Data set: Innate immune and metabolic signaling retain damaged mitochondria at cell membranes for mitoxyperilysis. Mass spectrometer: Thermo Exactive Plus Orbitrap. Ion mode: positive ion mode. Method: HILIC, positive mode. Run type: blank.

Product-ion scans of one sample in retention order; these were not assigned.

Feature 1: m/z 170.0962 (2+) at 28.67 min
70.065,1; 92.049,7; 93.057,7; 111.092,11; 170.096,100

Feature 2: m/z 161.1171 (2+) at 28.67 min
57.070,19; 87.044,100; 105.070,37; 118.968,23; 119.019,26; 119.086,35; 119.967,36; 119.971,12; 133.065,76; 133.101,25

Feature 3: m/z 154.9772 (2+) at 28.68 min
55.055,7; 67.054,37; 69.961,11; 81.070,10; 95.086,8; 109.065,12; 109.101,26; 131.961,90; 149.972,100; 167.983,6

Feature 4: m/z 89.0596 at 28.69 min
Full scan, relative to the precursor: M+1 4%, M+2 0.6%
58.029,4; 71.068,3; 72.044,20; 89.060,100

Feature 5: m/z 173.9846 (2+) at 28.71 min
70.958,17; 90.948,9; 111.984,40; 129.995,20; 131.974,84; 132.958,95; 149.985,42; 150.969,100; 155.974,41; 173.985,41

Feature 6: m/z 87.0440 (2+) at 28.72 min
53.039,2; 59.049,10; 59.061,8; 69.034,5; 70.065,100; 87.044,61; 90.948,1

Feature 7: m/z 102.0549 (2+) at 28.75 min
56.050,100; 57.070,6; 58.065,3; 58.074,9; 60.045,14; 60.081,12; 74.060,6; 84.044,30; 84.081,3; 102.055,22

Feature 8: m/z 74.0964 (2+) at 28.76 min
56.050,19; 57.034,30; 59.037,1; 74.096,100

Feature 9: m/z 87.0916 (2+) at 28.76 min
53.039,1; 58.065,1; 59.049,5; 59.061,5; 69.034,3; 70.065,54; 87.092,100

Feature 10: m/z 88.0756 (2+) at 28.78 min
56.050,1; 60.045,3; 70.065,24; 71.049,1; 71.068,1; 72.998,3; 88.076,100; 91.622,1

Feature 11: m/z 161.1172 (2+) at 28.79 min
57.070,19; 87.044,98; 105.070,42; 118.967,12; 119.019,30; 119.086,28; 119.967,42; 119.971,21; 133.065,100; 133.101,31

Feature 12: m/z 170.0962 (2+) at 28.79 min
70.065,2; 92.049,8; 93.057,7; 111.092,10; 112.076,1; 170.096,100

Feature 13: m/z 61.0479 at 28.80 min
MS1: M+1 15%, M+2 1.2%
61.042,18; 61.048,100

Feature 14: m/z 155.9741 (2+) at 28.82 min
70.958,26; 72.937,6; 88.968,11; 90.948,5; 111.984,35; 129.995,9; 132.958,76; 150.969,100; 155.974,9; 173.985,6

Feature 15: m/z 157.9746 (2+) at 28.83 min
57.935,7; 75.945,5; 93.956,6; 98.975,13; 116.972,100; 131.995,9; 134.959,10; 134.996,5; 152.969,40; 170.980,5

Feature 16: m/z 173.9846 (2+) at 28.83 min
70.958,15; 90.948,10; 111.984,39; 129.995,21; 131.974,74; 132.958,79; 149.985,37; 150.969,100; 155.974,36; 173.985,35

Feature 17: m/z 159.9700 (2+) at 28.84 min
59.930,9; 77.941,4; 95.951,8; 100.957,5; 118.967,100; 133.991,9; 136.954,10; 154.965,41; 172.975,5; 177.980,4

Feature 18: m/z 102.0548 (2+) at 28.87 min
56.050,100; 57.070,8; 58.065,3; 58.074,8; 60.045,15; 60.081,12; 74.060,7; 84.044,28; 84.081,3; 102.055,20

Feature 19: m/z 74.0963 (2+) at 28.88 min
56.050,19; 57.034,31; 59.037,1; 74.096,100

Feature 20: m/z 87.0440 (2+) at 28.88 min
53.039,1; 58.065,2; 59.049,10; 59.061,10; 69.034,5; 70.065,100; 87.044,72

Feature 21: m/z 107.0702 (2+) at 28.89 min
63.044,6; 67.024,2; 78.816,3; 79.054,7; 87.749,3; 89.060,100; 91.054,12; 112.649,3; 115.751,3; 117.745,3

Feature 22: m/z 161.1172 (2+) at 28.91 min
57.070,9; 87.044,100; 95.951,8; 105.070,32; 118.967,23; 119.019,26; 119.086,26; 119.967,44; 133.065,80; 133.101,28

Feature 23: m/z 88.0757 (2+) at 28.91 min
56.050,1; 60.045,3; 70.065,23; 71.049,2; 71.069,1; 72.998,3; 88.076,100

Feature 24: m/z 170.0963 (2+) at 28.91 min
59.061,1; 68.050,1; 70.065,2; 92.049,8; 93.057,9; 111.092,12; 170.096,100

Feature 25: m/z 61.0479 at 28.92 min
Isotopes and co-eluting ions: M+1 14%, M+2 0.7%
61.042,17; 61.048,100

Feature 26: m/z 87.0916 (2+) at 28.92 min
53.039,1; 59.049,6; 59.061,4; 69.034,2; 70.065,55; 87.092,100

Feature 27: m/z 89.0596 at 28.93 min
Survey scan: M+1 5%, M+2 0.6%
53.935,2; 58.029,13; 72.044,14; 89.060,100

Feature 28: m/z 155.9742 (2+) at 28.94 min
70.958,27; 72.937,6; 88.968,11; 90.948,7; 111.984,34; 129.995,9; 132.958,81; 150.969,100; 155.974,9; 173.985,7

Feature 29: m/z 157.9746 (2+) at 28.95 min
57.935,7; 75.945,5; 93.956,7; 98.975,13; 116.972,100; 131.995,10; 134.959,11; 152.969,40; 170.980,5; 175.985,5

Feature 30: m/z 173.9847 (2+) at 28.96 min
70.958,13; 90.948,9; 111.984,40; 129.995,21; 131.974,72; 132.958,78; 149.985,36; 150.969,100; 155.974,39; 173.985,36

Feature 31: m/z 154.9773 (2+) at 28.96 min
55.055,5; 67.054,29; 69.961,13; 81.070,8; 95.085,5; 109.065,8; 109.101,18; 131.961,79; 149.972,100; 167.983,5

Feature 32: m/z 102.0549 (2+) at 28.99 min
56.050,100; 57.070,9; 58.065,3; 58.074,9; 60.045,16; 60.081,14; 74.060,6; 84.044,31; 84.081,3; 102.055,23

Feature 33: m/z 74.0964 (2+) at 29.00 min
56.050,20; 57.034,30; 59.037,1; 74.096,100

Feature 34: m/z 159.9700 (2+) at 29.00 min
59.930,6; 77.941,4; 95.951,6; 100.957,3; 118.967,100; 133.991,10; 136.954,11; 154.965,37; 172.975,5; 177.981,4

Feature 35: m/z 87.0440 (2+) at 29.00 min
53.039,2; 58.065,1; 59.049,12; 59.061,8; 60.045,2; 69.034,4; 70.065,100; 72.937,2; 87.044,69; 90.948,1

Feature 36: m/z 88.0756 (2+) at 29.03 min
56.050,1; 60.045,3; 70.065,25; 71.049,1; 71.068,1; 72.998,4; 88.076,100

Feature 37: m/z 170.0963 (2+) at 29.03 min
68.050,1; 70.065,1; 91.621,1; 91.624,1; 92.049,8; 93.057,7; 110.068,1; 111.092,13; 153.070,1; 170.096,100

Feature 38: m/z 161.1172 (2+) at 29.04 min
87.044,100; 91.622,22; 105.070,27; 118.967,36; 119.086,19; 119.967,47; 119.971,24; 133.065,93; 133.101,31; 155.965,20

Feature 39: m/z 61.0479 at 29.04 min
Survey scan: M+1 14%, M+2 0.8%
61.042,18; 61.048,100

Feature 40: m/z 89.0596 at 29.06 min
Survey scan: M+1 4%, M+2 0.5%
51.918,3; 58.029,4; 72.044,24; 72.081,3; 89.060,100

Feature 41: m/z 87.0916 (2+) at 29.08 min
53.039,1; 59.049,5; 59.061,5; 69.034,3; 70.065,55; 72.937,1; 87.092,100

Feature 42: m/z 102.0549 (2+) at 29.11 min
56.050,100; 57.070,8; 58.065,3; 58.074,9; 60.045,15; 60.081,14; 74.060,6; 84.044,29; 84.081,4; 102.055,23

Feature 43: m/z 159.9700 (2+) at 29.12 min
59.930,6; 77.941,4; 95.951,6; 100.957,3; 118.967,100; 133.991,8; 136.954,10; 154.965,41; 172.975,3; 177.981,4

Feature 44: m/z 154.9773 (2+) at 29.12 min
55.055,4; 67.054,23; 69.961,10; 81.070,7; 95.086,5; 109.065,6; 109.101,14; 131.961,76; 149.972,100; 167.983,6

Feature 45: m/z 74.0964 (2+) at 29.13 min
56.050,19; 57.034,32; 59.037,1; 74.096,100

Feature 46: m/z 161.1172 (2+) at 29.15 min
57.070,17; 87.044,100; 105.070,25; 118.967,28; 119.019,23; 119.086,24; 119.967,54; 119.971,18; 133.065,75; 133.101,19

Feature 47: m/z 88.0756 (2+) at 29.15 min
56.050,1; 60.045,3; 70.065,27; 71.049,1; 71.069,1; 72.998,4; 88.076,100

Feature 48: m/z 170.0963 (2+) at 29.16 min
59.061,1; 68.050,1; 70.065,2; 92.049,9; 93.057,7; 111.092,14; 170.096,100

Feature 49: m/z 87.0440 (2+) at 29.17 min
53.002,1; 53.039,2; 59.049,18; 59.061,8; 65.161,1; 69.034,6; 70.065,100; 87.044,82; 90.948,2; 104.485,1

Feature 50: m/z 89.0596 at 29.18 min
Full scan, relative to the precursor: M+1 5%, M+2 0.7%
58.029,7; 72.044,18; 72.072,3; 72.081,4; 89.060,100

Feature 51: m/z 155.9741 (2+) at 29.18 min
70.958,34; 72.937,9; 88.968,9; 90.948,5; 111.984,37; 129.995,9; 132.958,100; 150.969,95; 155.974,11; 173.985,6

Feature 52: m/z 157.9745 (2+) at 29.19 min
57.935,7; 93.956,6; 98.975,13; 116.972,100; 131.995,9; 134.959,10; 134.996,5; 152.969,40; 170.980,5; 175.985,5

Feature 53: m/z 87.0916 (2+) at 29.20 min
53.003,1; 53.039,1; 59.049,6; 59.061,6; 69.034,3; 70.065,53; 72.937,1; 87.092,100; 90.948,1

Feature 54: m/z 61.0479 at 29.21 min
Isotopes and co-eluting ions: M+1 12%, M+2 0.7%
61.042,18; 61.048,100

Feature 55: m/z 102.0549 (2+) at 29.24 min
56.050,100; 57.070,9; 58.065,3; 58.074,10; 60.045,18; 60.081,13; 74.060,7; 84.044,33; 84.081,4; 102.055,23

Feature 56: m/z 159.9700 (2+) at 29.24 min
59.930,7; 77.941,5; 95.951,7; 100.957,4; 118.967,100; 133.991,9; 136.954,9; 154.965,41; 172.975,5; 177.981,4

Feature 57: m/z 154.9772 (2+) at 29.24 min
67.054,26; 69.961,11; 81.070,7; 95.086,6; 109.065,5; 109.101,15; 131.961,88; 149.972,100; 154.977,4; 167.982,5

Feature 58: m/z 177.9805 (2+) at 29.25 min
88.022,11; 118.967,91; 133.991,28; 135.970,100; 136.954,14; 136.978,10; 153.981,45; 154.965,47; 159.970,15; 177.981,46

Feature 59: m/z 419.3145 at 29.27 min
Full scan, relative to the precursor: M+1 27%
57.070,50; 71.086,100; 85.101,47; 149.023,92

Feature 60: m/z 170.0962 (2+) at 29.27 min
59.061,1; 70.065,2; 92.049,7; 93.057,8; 111.092,13; 170.096,100
